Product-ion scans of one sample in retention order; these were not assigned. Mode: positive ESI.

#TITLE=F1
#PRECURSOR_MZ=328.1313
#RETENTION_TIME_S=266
#MZ intensity
153.112 3
173.060 3
179.088 3
187.127 4
200.069 6
201.070 3
202.082 5
204.945 3
206.027 4
208.082 8
209.087 5
215.088 6
230.097 4
230.121 3
232.051 3
232.089 4
238.096 14
241.118 3
245.102 5
246.106 4
257.104 7
259.103 5
262.173 4
268.108 32
269.114 3
275.113 8
275.189 3
279.145 3
291.962 3
298.121 46
299.123 7
299.256 3
305.125 3
306.158 3
308.163 3
328.132 100
END

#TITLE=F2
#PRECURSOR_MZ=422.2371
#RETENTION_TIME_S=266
#MZ intensity
126.065 2
129.065 4
130.039 100
131.044 10
145.077 2
168.081 27
169.083 3
180.082 28
181.085 2
213.147 2
239.163 2
275.161 4
293.174 82
294.175 14
305.172 8
323.264 3
349.278 4
367.293 5
385.303 29
386.304 9
387.310 2
403.317 9
404.317 4
END

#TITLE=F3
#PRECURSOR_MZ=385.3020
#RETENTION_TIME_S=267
#MZ intensity
79.022 5
81.001 6
83.054 6
85.031 5
91.022 5
93.039 5
113.067 4
119.061 5
129.068 5
133.076 6
145.077 16
147.098 9
167.074 4
171.098 8
173.112 11
175.122 5
183.092 4
185.114 7
187.126 5
193.087 5
201.146 4
215.159 5
227.163 5
229.174 4
241.180 6
253.181 8
256.201 5
282.152 4
287.157 5
289.196 5
291.219 6
323.259 6
349.273 4
367.285 19
383.291 4
385.303 100
END

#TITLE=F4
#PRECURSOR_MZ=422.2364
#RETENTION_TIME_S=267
#MZ intensity
79.025 2
105.042 3
121.074 3
126.065 4
129.064 4
130.040 100
131.044 6
133.075 3
145.076 3
150.072 3
168.081 27
169.081 3
173.109 2
180.082 33
187.093 2
201.148 2
213.147 4
227.162 2
255.194 4
275.162 3
281.205 2
293.173 53
294.175 7
295.132 2
305.173 8
349.272 3
364.230 3
367.289 7
368.297 3
383.125 2
385.303 29
386.310 10
403.311 10
405.307 6
420.180 2
420.260 2
END

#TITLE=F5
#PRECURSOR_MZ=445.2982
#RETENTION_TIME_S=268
#MZ intensity
85.033 2
123.092 1
126.065 2
131.055 1
132.075 1
133.076 2
145.081 1
153.078 3
161.110 1
167.031 1
168.079 1
169.102 1
171.098 1
173.108 1
180.075 1
213.127 1
239.151 1
251.188 1
253.177 1
283.189 1
321.152 1
357.205 1
365.264 1
381.974 1
382.330 1
393.279 2
407.258 2
409.269 1
411.236 1
411.282 3
412.289 2
427.284 2
429.291 3
443.226 1
443.319 2
445.298 100
END

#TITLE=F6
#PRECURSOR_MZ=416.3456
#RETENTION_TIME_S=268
#MZ intensity
86.065 2
114.065 2
121.002 2
124.088 2
126.101 1
132.061 1
141.043 1
141.067 2
145.078 3
147.096 3
161.111 7
162.115 4
173.111 2
178.152 1
221.110 1
233.108 2
247.159 1
255.196 10
258.134 2
261.169 1
273.206 6
277.202 1
279.082 1
289.190 1
305.214 2
345.181 2
347.072 1
350.134 1
381.300 2
397.257 2
397.301 5
398.335 7
399.329 4
414.133 1
414.308 4
416.346 100
END

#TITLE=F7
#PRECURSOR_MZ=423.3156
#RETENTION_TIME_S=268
#MZ intensity
109.074 6
114.063 23
115.062 14
121.077 5
123.088 4
130.041 8
131.063 9
131.093 21
133.079 4
145.043 5
145.078 5
151.124 4
157.075 20
159.093 4
167.068 4
173.110 9
180.079 4
187.092 5
199.131 5
229.178 17
237.142 7
239.099 4
240.218 8
247.188 5
257.176 28
258.180 8
293.171 6
299.130 19
300.134 5
385.305 6
387.297 22
388.294 5
405.303 100
406.303 17
407.307 5
423.315 57
END

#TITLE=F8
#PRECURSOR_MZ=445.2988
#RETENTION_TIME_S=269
#MZ intensity
97.038 1
105.040 1
126.066 1
145.075 1
153.075 1
169.077 1
180.081 2
185.113 1
194.095 1
195.099 1
197.053 1
197.115 1
199.095 1
221.137 1
252.166 1
268.089 1
287.183 1
293.180 1
303.175 2
317.207 1
329.193 2
355.223 1
365.274 2
383.289 2
393.265 1
394.276 1
400.197 1
401.295 1
407.274 2
411.280 11
412.293 4
427.280 1
429.294 5
443.228 2
443.310 1
445.299 100
END

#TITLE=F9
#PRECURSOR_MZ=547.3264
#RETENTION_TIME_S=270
#MZ intensity
134.071 2
137.071 2
178.073 2
180.083 3
197.088 3
212.111 2
225.125 2
227.100 3
227.134 2
240.111 2
254.121 2
255.135 24
256.136 6
257.150 2
271.129 4
289.156 2
300.171 4
303.136 2
304.129 3
318.148 2
319.157 3
333.178 4
334.181 2
335.186 2
347.191 2
348.195 4
349.205 2
362.213 3
381.091 2
422.238 63
423.242 17
424.244 5
521.275 2
529.340 2
545.338 11
547.328 100
END

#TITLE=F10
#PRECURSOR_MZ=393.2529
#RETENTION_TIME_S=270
#MZ intensity
119.058 6
131.054 3
135.100 3
149.075 4
161.110 3
166.062 11
169.096 3
180.077 3
185.105 3
189.144 3
190.028 4
195.121 4
199.121 3
213.140 5
217.037 3
237.103 5
241.157 4
255.193 6
257.211 5
273.204 5
304.090 3
329.178 4
331.212 3
331.253 5
333.235 6
334.247 3
339.651 4
343.148 4
345.122 3
355.256 4
356.261 4
373.269 4
374.176 3
375.210 3
391.233 12
393.252 100
END

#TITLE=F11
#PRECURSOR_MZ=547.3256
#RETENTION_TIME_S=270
#MZ intensity
180.081 3
197.088 3
211.104 2
212.114 2
240.106 1
255.135 29
256.136 6
257.149 2
271.131 3
285.145 1
297.150 1
299.166 1
319.156 2
334.177 2
335.184 1
362.214 5
404.226 1
420.223 1
422.238 62
423.240 15
424.242 2
545.344 4
547.326 100
END

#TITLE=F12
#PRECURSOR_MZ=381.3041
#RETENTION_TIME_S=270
#MZ intensity
110.041 6
119.058 8
135.056 9
137.112 8
138.070 6
150.069 7
151.050 14
163.051 32
163.088 6
173.114 6
187.094 8
188.095 11
200.088 10
205.106 7
206.106 6
207.118 6
210.090 8
212.107 6
215.126 6
229.187 7
237.174 8
249.101 7
252.184 6
275.187 21
292.215 14
305.228 6
309.120 6
313.099 6
346.266 24
347.268 13
349.067 6
363.293 100
364.298 12
374.265 6
379.236 6
381.304 86
END

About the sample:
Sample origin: Homo sapiens
Acquired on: maXis
Study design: Evaluation of a fecal sampling kit by LC-MS, comparing swab storage solutions of 95% versus 100% ethanol. Kit components (swabs, solutions) and solvents were run as blanks alongside human fecal swab samples.
Sample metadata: treatment: storage in 100% ethanol; material: feces on swab
Data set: 20200205 FecalKit LCMS Evaluation
Tags: fecal, swabs
Repository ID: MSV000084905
